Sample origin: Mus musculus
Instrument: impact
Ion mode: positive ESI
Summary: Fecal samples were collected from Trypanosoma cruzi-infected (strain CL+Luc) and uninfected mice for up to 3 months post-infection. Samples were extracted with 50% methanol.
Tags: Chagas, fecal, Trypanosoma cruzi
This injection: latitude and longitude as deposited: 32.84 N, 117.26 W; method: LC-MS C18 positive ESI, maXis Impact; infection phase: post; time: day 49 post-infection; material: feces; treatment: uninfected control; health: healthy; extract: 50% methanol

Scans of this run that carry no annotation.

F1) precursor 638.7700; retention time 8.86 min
mz,intensity
117.0965,36
175.1354,31
389.2555,25
447.2970,47
505.3458,26
563.3796,30
635.0742,33
635.4106,100
635.7396,61
636.0792,29

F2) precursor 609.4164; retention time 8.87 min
mz,intensity
117.0952,100
175.1368,52
313.2001,64
331.2099,49
389.2532,88
393.2108,58
411.2473,46
447.2949,97
505.3351,78
563.3782,61

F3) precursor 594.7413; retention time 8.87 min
mz,intensity
117.0961,62
175.1344,34
313.2019,35
349.1865,41
389.2502,100
447.2902,63
448.3016,36
505.3279,50
563.3762,40
581.3524,39

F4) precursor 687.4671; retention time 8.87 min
mz,intensity
87.0490,46
117.0965,98
133.0910,100
157.1253,40
177.1167,74
233.1781,64
449.2784,40
505.3302,43
629.7489,43
684.4422,45

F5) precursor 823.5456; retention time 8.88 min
mz,intensity
117.0946,6
157.1257,3
175.1380,5
186.1286,4
233.1791,4
389.2518,4
447.2928,4
637.3777,3
753.4666,4
823.5425,100

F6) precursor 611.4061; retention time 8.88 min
mz,intensity
117.0959,16
133.0904,9
175.1360,13
331.2090,8
389.2541,13
393.2148,9
447.2920,14
505.3325,14
563.3754,13
611.3997,100

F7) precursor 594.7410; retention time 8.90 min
mz,intensity
117.0954,100
133.0922,52
175.1369,73
313.2005,42
331.2100,67
349.1857,39
389.2520,91
447.2909,96
505.3277,67
563.3755,70

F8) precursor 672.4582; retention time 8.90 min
mz,intensity
115.0806,7
117.0955,8
133.0904,12
157.1280,7
175.1368,11
177.1153,7
669.0988,8
669.4456,33
669.9518,21
670.4572,100

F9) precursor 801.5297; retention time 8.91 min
mz,intensity
117.0953,6
157.1077,4
175.1362,5
186.1281,4
233.1780,3
389.2528,4
447.2948,4
505.3351,4
709.4349,4
801.5283,100

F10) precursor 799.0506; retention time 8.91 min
mz,intensity
117.0956,100
157.1263,69
175.1371,89
233.1777,99
389.2517,75
447.2924,75
505.3325,57
535.3117,57
593.3503,58
796.5200,71

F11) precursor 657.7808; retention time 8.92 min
mz,intensity
89.0661,51
99.0853,48
115.0790,45
117.0959,93
133.0909,100
175.1362,52
363.2024,42
389.2418,44
505.3297,58
655.4276,79

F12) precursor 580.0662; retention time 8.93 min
mz,intensity
87.0490,32
117.0953,61
175.1362,40
299.1404,100
331.2129,33
389.2543,58
447.2942,82
505.3329,53
537.3242,36
563.3762,37

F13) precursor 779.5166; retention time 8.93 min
mz,intensity
117.0954,6
175.1375,5
186.1277,4
389.2526,3
433.2426,3
447.2932,4
607.3661,3
665.4039,3
723.4487,4
779.5168,100

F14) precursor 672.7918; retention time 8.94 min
mz,intensity
117.0962,21
133.0913,13
175.1352,13
389.2523,13
447.2985,13
563.3778,12
669.4409,19
669.9483,14
670.4588,100
670.9595,74

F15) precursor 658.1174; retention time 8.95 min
mz,intensity
117.0959,100
133.0907,83
175.1378,92
177.1146,50
389.2498,45
447.2938,63
491.3192,41
505.3310,59
563.3788,39
655.4274,40

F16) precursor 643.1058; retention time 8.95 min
mz,intensity
87.0504,58
89.0660,50
117.0957,100
133.0895,53
157.1242,48
175.1376,90
233.1787,57
447.2925,65
505.3316,68
640.4246,79

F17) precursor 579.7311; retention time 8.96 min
mz,intensity
117.0941,92
299.1396,58
313.2010,38
389.2534,92
447.3007,52
505.3314,79
563.3790,37
576.3710,87
576.7145,100
577.0466,42

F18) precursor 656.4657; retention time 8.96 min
mz,intensity
115.0812,61
117.0955,100
133.0907,64
175.1361,62
313.2013,46
389.2495,42
447.2934,88
505.3356,65
563.3770,67
654.4247,56

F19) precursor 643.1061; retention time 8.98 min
mz,intensity
89.0646,42
115.0788,37
117.0953,100
133.0896,59
144.0805,45
175.1349,43
389.2519,70
447.2925,62
505.3347,46
563.3780,43

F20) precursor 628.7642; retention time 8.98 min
mz,intensity
115.0785,53
117.0955,100
133.0914,79
175.1376,75
177.1176,43
233.1794,51
447.2954,47
505.3275,50
625.4122,42
625.7354,49

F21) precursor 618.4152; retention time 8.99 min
mz,intensity
117.0946,18
175.1367,11
389.2525,14
447.2903,11
505.3372,11
615.4080,95
615.7415,100
616.0756,65
616.4106,31
616.7443,10

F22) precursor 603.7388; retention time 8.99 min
mz,intensity
103.0446,29
117.0956,59
175.1376,43
389.2502,51
447.2941,48
505.3358,44
563.3763,38
600.7309,93
601.0623,100
601.3961,39

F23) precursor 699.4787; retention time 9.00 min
mz,intensity
117.0953,8
175.1373,4
186.1283,3
331.2129,4
389.2527,7
447.2947,8
505.3349,7
563.3804,5
621.4164,5
699.4786,100

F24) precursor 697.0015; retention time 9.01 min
mz,intensity
117.0963,100
175.1375,83
233.1788,59
389.2531,68
447.2957,99
505.3331,57
563.3820,47
621.4167,49
693.7926,71
694.1268,59

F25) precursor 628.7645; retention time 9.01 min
mz,intensity
117.0955,100
133.0901,39
175.1363,58
355.0694,31
389.2533,45
447.2939,56
505.3358,60
563.3766,31
621.4175,33
625.3807,41

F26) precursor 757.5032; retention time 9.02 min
mz,intensity
117.0958,6
175.1362,4
389.2549,4
447.2945,5
505.3003,3
563.3459,4
679.4276,4
711.9551,3
737.4702,3
757.5040,100

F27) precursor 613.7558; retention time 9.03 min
mz,intensity
117.0951,81
133.0900,49
175.1355,41
355.0719,41
389.2476,39
447.2939,62
505.3339,40
563.3806,48
611.3914,100
611.8902,66

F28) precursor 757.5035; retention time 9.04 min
mz,intensity
117.0958,8
157.1264,4
175.1363,5
389.2545,5
447.2956,5
505.3353,5
621.3917,3
679.4282,4
711.9656,4
757.5030,100

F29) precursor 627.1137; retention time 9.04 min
mz,intensity
117.0954,25
223.0665,49
225.0460,23
285.0132,39
299.0641,42
355.0714,100
356.0722,29
359.0307,28
371.1046,20
447.2939,28

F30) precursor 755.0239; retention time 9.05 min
mz,intensity
117.0959,76
157.1263,45
175.1372,76
233.1799,44
447.2581,42
711.9566,79
751.5140,57
752.1542,69
752.4902,100
752.8284,73

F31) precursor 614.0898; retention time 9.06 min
mz,intensity
89.0645,38
117.0968,70
175.1380,42
331.2115,51
355.0705,44
389.2502,100
447.2942,75
505.3316,59
563.3782,64
611.3937,69

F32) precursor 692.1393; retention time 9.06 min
mz,intensity
89.0636,31
99.0850,35
115.0799,37
117.0960,100
133.0905,45
175.1370,57
177.1169,45
233.1792,38
389.2497,33
447.2888,35

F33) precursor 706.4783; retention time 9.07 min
mz,intensity
87.0484,34
99.0862,51
117.0961,100
133.0891,56
157.1265,50
166.0942,39
175.1362,76
177.1161,35
703.1194,42
703.4583,41

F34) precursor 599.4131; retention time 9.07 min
mz,intensity
115.0794,42
117.0957,100
133.0923,58
175.1372,48
313.2030,35
389.2534,77
447.2934,96
505.3333,67
563.3782,51
595.3680,42

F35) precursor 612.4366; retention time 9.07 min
mz,intensity
117.0958,80
175.1376,63
349.1846,47
389.2497,67
447.2902,91
505.3340,100
563.3694,60
610.0621,66
610.3987,69
610.7328,62

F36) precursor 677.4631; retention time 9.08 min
mz,intensity
87.0493,45
89.0657,36
99.0861,42
115.0807,48
117.0957,100
133.0896,81
175.1367,51
177.1167,51
233.1794,39
674.4407,46

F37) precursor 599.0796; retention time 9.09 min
mz,intensity
117.0955,85
133.0905,35
175.1352,51
331.2137,30
371.2411,31
389.2518,100
447.2936,83
505.3326,66
563.3752,39
595.3686,50

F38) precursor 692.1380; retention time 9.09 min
mz,intensity
99.0853,41
115.0804,37
117.0951,100
133.0907,44
157.1269,41
175.1366,60
233.1775,57
389.2497,51
447.2897,41
689.1204,34

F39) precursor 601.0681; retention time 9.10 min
mz,intensity
117.0958,12
175.1368,6
389.2527,14
447.2932,10
505.3366,9
537.3236,6
563.3800,6
595.3668,7
598.3967,6
601.0653,100

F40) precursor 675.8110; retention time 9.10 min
mz,intensity
89.0656,37
117.0960,100
133.0904,84
157.1266,52
175.1358,77
177.1150,38
233.1796,42
419.2640,36
673.7629,34
674.1045,62

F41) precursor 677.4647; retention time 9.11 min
mz,intensity
87.0501,59
89.0655,57
99.0852,62
117.0950,100
133.0899,86
157.1257,50
175.1372,68
177.1165,52
389.2498,57
674.4448,48

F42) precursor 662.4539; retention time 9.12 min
mz,intensity
89.0654,42
115.0806,36
117.0963,100
133.0912,62
157.1270,37
175.1373,63
177.1167,42
447.2886,33
659.4334,50
659.7688,48

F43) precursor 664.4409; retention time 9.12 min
mz,intensity
89.0651,5
117.0946,9
133.0902,9
175.1374,6
389.2549,6
447.2864,4
505.3307,4
535.3435,4
661.4156,4
664.4394,100

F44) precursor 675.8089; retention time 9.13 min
mz,intensity
117.0963,100
133.0904,72
157.1263,54
175.1383,73
177.1158,56
389.2533,79
447.2899,80
505.3361,54
563.3742,58
673.4363,50

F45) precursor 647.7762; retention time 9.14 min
mz,intensity
89.0652,67
99.0856,60
117.0950,100
133.0891,84
175.1366,68
177.1163,57
505.3351,45
644.7598,89
645.0901,67
645.4227,51

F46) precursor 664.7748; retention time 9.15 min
mz,intensity
117.0958,14
133.0901,14
175.1370,12
389.2530,14
433.2714,6
447.2929,13
505.3350,10
563.3779,9
621.4154,7
664.7745,100

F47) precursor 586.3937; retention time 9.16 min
mz,intensity
117.0960,9
175.1381,7
299.1447,5
301.1603,10
389.2534,11
447.2950,12
461.2929,6
505.3406,9
563.3741,8
586.3909,100

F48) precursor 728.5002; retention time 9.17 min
mz,intensity
117.0955,7
175.1368,5
186.1280,3
389.2530,6
447.2949,8
505.3363,7
563.3763,5
621.4178,5
679.4597,4
728.4999,100

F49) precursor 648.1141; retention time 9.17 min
mz,intensity
89.0653,33
117.0955,100
133.0908,37
157.1264,35
175.1373,60
233.1783,38
389.2516,43
447.2929,61
505.3392,53
563.3749,47

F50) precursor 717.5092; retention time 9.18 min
mz,intensity
115.0796,39
117.0959,100
175.1363,68
233.1784,51
389.2528,69
447.2935,71
505.3364,65
563.3760,48
621.4189,39
679.4630,50

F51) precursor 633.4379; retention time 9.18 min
mz,intensity
117.0955,100
133.0893,77
157.1258,49
175.1357,59
177.1167,44
419.2633,42
447.2910,55
563.3736,43
630.0830,46
630.4130,79

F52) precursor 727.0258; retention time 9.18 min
mz,intensity
117.0957,100
157.1251,33
175.1370,56
233.1787,43
389.2536,67
447.2943,79
505.3356,69
563.3759,56
621.4183,46
679.4607,46

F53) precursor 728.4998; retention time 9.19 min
mz,intensity
117.0952,6
175.1367,4
233.1788,3
389.2522,7
447.2951,8
505.3375,6
563.3772,5
621.4210,5
679.4622,4
728.5001,100

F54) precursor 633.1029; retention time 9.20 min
mz,intensity
99.0853,46
117.0951,100
133.0906,57
175.1369,72
389.2516,69
447.2905,74
505.3307,58
563.3759,52
621.4161,47
630.4200,58

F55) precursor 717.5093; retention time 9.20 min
mz,intensity
99.0850,42
115.0801,43
117.0958,100
157.1272,42
175.1371,78
389.2519,64
447.2943,80
505.3350,53
713.8055,83
714.1389,53

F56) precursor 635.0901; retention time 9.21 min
mz,intensity
117.0953,12
133.0893,5
175.1380,6
349.1868,6
389.2470,8
447.2932,8
505.3313,8
563.3713,6
632.4073,6
635.0883,100

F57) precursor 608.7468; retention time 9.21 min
mz,intensity
117.0943,27
175.1371,30
331.2090,20
389.2508,22
447.2974,37
505.3344,30
605.4001,80
605.7386,100
606.0741,83
606.4024,34

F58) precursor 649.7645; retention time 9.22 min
mz,intensity
117.0955,8
175.1368,7
389.2506,11
393.2118,8
447.2921,13
505.3350,12
563.3745,7
621.4188,6
625.3760,8
649.7643,100

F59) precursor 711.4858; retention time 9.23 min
mz,intensity
99.0858,37
115.0804,41
117.0955,100
133.0904,56
175.1374,64
177.1158,43
233.1761,36
667.4208,31
708.4633,48
709.4666,37

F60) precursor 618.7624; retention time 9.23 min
mz,intensity
99.0858,42
117.0956,100
133.0912,73
157.1261,48
175.1370,84
233.1804,47
389.2527,71
447.2932,73
505.3340,73
615.7376,48

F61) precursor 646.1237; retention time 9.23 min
mz,intensity
117.0953,34
133.0899,22
175.1373,22
389.2511,30
393.2103,21
447.2941,32
505.3398,25
563.3777,20
644.0858,100
644.4216,93

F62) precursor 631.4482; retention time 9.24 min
mz,intensity
99.0852,41
117.0961,73
175.1376,62
389.2518,77
447.2905,97
505.3353,74
563.3724,87
621.4178,46
629.4114,100
629.7446,84

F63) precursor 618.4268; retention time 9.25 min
mz,intensity
117.0960,100
133.0898,32
175.1368,43
313.2010,29
389.2539,61
447.2946,75
505.3345,54
563.3771,39
595.3647,31
615.4119,31

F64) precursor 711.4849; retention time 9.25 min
mz,intensity
87.0498,52
89.0644,48
99.0858,54
115.0801,42
117.0952,100
133.0912,66
175.1368,54
177.1161,49
708.1276,44
708.4643,52

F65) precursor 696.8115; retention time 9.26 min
mz,intensity
89.0652,38
115.0807,47
117.0956,99
133.0906,100
157.1267,45
175.1368,80
177.1175,71
447.2891,37
693.7842,48
694.1154,39

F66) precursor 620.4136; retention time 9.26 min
mz,intensity
117.0957,9
133.0900,4
175.1370,9
389.2534,10
447.2937,12
454.2847,5
505.3324,8
563.3782,7
595.3689,5
620.4119,100

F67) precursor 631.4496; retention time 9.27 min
mz,intensity
117.0954,32
175.1368,26
349.1838,17
389.2496,22
447.2927,45
505.3304,40
563.3737,19
621.4147,20
629.4101,100
629.7440,93

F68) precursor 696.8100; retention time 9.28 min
mz,intensity
89.0653,38
99.0851,43
115.0795,50
117.0953,100
133.0913,56
175.1358,57
177.1163,56
233.1792,38
447.2907,40
693.4506,45

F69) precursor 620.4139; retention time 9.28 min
mz,intensity
117.0948,9
175.1384,5
313.2046,4
389.2539,10
396.2413,4
447.2954,9
505.3374,10
563.3755,6
595.3712,4
620.4133,100

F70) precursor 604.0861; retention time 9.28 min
mz,intensity
117.0963,86
175.1365,64
377.2157,39
389.2541,72
432.2728,38
435.2557,36
447.2970,100
505.3371,61
551.3466,36
563.3755,57

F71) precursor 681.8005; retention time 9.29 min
mz,intensity
115.0796,59
117.0957,100
133.0907,70
157.1269,54
175.1366,98
177.1163,54
593.3903,53
678.7751,72
679.1175,81
679.4473,80

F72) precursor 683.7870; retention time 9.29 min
mz,intensity
89.0646,5
99.0852,4
117.0950,7
133.0901,6
175.1361,5
177.1180,4
405.2474,4
447.2914,6
681.4380,5
683.7865,100

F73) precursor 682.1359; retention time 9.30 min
mz,intensity
87.0498,51
89.0644,55
117.0960,100
133.0899,96
157.1262,48
175.1372,99
177.1159,51
447.2941,45
679.1111,47
679.4484,50

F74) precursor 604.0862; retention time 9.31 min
mz,intensity
117.0960,65
175.1385,76
186.1282,37
313.2016,41
389.2506,88
435.2591,37
447.2960,100
505.3365,83
551.3371,42
563.3820,46

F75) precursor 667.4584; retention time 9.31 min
mz,intensity
87.0498,59
89.0657,58
99.0844,58
117.0957,90
133.0900,73
175.1369,93
177.1162,53
664.1074,74
664.4413,100
664.7769,59

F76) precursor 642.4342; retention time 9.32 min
mz,intensity
117.0959,98
175.1378,48
389.2537,50
447.2928,72
505.3351,42
639.4232,100
639.7606,78
640.0919,49
640.4125,92
640.9116,69

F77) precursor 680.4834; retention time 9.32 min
mz,intensity
115.0808,39
117.0960,100
133.0914,60
175.1376,52
389.2495,42
447.2921,44
505.3290,37
678.1060,41
678.4385,58
678.7760,50

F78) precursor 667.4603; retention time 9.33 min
mz,intensity
87.0496,67
89.0656,43
99.0845,45
117.0960,100
133.0904,87
175.1371,52
447.2931,43
505.3352,43
664.1086,41
664.4380,53

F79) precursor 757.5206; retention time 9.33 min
mz,intensity
117.0958,7
175.1367,6
389.2529,7
447.2937,9
505.3367,8
563.3791,7
621.4197,5
679.4610,4
737.5036,4
757.5212,100

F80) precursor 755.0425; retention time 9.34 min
mz,intensity
117.0957,100
175.1370,92
233.1782,49
389.2533,67
447.2942,88
505.3364,85
563.3780,76
621.4178,62
679.4613,46
737.5018,44

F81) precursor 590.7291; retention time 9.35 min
mz,intensity
117.0963,7
331.2120,5
389.2535,7
439.2820,5
447.2919,9
505.3349,8
563.3796,6
588.3856,8
588.8885,5
590.7269,100

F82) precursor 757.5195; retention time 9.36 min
mz,intensity
117.0956,8
175.1372,5
389.2531,6
447.2939,8
505.3350,7
563.3768,7
621.4177,6
679.4602,4
737.5008,3
757.5209,100

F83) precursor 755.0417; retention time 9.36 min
mz,intensity
117.0957,100
175.1373,83
233.1788,58
389.2527,78
447.2950,99
505.3357,97
563.3781,78
621.4188,76
679.4598,60
737.5012,49

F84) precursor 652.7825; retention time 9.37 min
mz,intensity
115.0808,58
117.0952,98
133.0898,88
157.1262,66
175.1373,100
389.2518,79
447.2928,83
505.3334,83
563.3787,69
649.4234,77

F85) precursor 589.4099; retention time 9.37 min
mz,intensity
117.0951,40
157.1256,39
331.2119,43
389.2513,84
447.2958,99
468.2994,35
505.3364,72
565.3646,39
586.0549,100
586.3868,44

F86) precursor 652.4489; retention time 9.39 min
mz,intensity
117.0954,100
133.0907,54
157.1257,50
175.1365,81
389.2520,74
447.2910,78
505.3340,73
563.3758,59
621.4157,44
649.4266,55

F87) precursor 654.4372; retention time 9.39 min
mz,intensity
117.0953,8
133.0906,5
175.1377,5
389.2520,8
447.2920,8
505.3319,8
563.3723,8
621.4216,7
639.3943,5
654.4358,100

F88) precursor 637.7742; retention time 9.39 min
mz,intensity
117.0956,100
133.0898,46
389.2530,42
447.2909,57
505.3333,50
634.7556,52
635.0850,53
635.4147,77
635.6624,80
635.9126,62

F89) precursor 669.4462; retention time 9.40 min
mz,intensity
117.0964,15
175.1367,10
389.2511,12
393.2091,9
447.2914,13
505.3362,16
563.3768,14
621.4160,10
625.3763,8
669.4449,100

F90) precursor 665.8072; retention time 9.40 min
mz,intensity
117.0961,29
175.1372,17
389.2535,23
393.2132,14
447.2945,26
505.3342,19
563.3791,22
663.4324,100
663.7676,100
664.1037,68

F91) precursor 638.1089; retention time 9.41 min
mz,intensity
117.0955,100
133.0907,64
389.2503,62
447.2957,76
505.3362,84
563.3788,52
621.4214,47
635.4164,48
635.6631,49
635.9138,47

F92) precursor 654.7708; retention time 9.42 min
mz,intensity
117.0958,13
175.1368,8
313.2013,7
389.2513,12
418.2545,7
447.2900,19
505.3332,15
563.3757,15
621.4175,11
654.7706,100

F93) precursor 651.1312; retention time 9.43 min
mz,intensity
117.0955,29
175.1364,22
389.2496,29
447.2920,40
505.3308,33
563.3770,28
621.4137,21
648.7553,69
649.0919,100
649.4277,54

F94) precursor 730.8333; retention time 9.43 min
mz,intensity
99.0858,58
117.0952,81
133.0906,89
157.1254,49
175.1376,91
727.1426,72
727.4764,100
727.8130,82
728.4962,92
728.9944,45

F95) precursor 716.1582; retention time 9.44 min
mz,intensity
87.0494,49
117.0963,100
133.0899,77
157.1277,55
175.1369,80
177.1170,56
505.3300,49
712.4660,48
712.8008,45
713.1321,48

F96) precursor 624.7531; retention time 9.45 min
mz,intensity
117.0953,9
175.1376,5
389.2520,8
447.2937,11
490.3125,4
505.3370,8
563.3779,6
621.4209,6
622.0286,9
624.7506,100

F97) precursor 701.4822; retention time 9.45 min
mz,intensity
115.0799,13
117.0961,31
133.0909,28
175.1379,20
698.1234,13
698.4568,100
698.7992,15
698.9560,61
699.4544,34
699.9630,13

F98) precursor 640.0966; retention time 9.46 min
mz,intensity
117.0952,11
175.1359,8
363.2013,7
389.2533,14
447.2961,17
454.2841,7
505.3348,13
563.3781,12
621.4183,8
640.0943,100

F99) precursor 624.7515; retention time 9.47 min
mz,intensity
117.0955,8
175.1362,6
389.2550,10
447.2944,12
505.3350,10
563.3807,7
609.3842,5
621.4189,6
622.0302,7
624.7510,100

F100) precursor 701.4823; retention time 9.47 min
mz,intensity
99.0847,19
117.0955,49
133.0905,38
175.1378,40
177.1167,18
698.1251,18
698.4541,100
698.7969,24
698.9556,65
699.4531,37
